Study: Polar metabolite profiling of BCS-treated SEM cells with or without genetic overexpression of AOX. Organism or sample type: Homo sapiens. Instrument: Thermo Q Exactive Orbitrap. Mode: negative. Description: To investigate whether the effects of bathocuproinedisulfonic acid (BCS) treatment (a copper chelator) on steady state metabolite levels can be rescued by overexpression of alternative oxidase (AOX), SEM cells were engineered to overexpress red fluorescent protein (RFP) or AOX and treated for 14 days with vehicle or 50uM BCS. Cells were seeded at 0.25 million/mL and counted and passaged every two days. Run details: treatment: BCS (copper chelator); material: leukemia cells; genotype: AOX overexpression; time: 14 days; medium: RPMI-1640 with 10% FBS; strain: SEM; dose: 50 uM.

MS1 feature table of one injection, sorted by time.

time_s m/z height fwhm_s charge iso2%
573 111.045 5.5e4 6 - -
573 389.052 5.3e4 4 - -
574 294.994 6.8e4 11 - -
575 74.025 4.5e5 12 - -
575 174.961 1.7e5 6 - -
575 122.025 1.6e5 235 - -
575 339.057 1.3e5 17 - -
575 197.995 1.3e5 13 - -
575 145.999 1.2e5 4 - -
575 407.027 1.1e5 11 - -
575 177.092 9.6e4 18 - -
575 269.248 8.6e4 12 - -
575 366.042 8.0e4 12 - -
575 269.212 7.9e4 38 - -
575 395.053 7.4e4 13 - -
575 198.060 6.8e4 12 - -
575 250.093 6.7e4 6 - -
575 372.971 6.6e4 10 - -
575 453.015 6.0e4 15 - -
575 382.063 5.6e4 6 - -
575 273.092 5.3e4 28 - -
575 223.134 5.2e4 12 - -
575 77.028 5.1e4 9 - -
576 344.061 4.2e5 12 1 -
576 175.035 2.7e5 9 - -
576 369.057 2.5e5 21 - -
576 353.054 2.0e5 13 1 -
576 118.041 1.4e5 22 - -
576 169.016 1.4e5 19 - -
576 321.046 1.3e5 20 - -
576 331.047 1.2e5 9 - -
576 141.092 1.1e5 19 - -
576 319.048 1.0e5 9 - -
576 166.040 1.0e5 19 - -
576 390.080 9.5e4 10 - -
576 390.997 9.4e4 6 - -
576 372.038 9.2e4 9 - -
576 153.092 8.3e4 15 - -
576 349.019 8.3e4 4 - -
576 307.212 8.0e4 4 - -
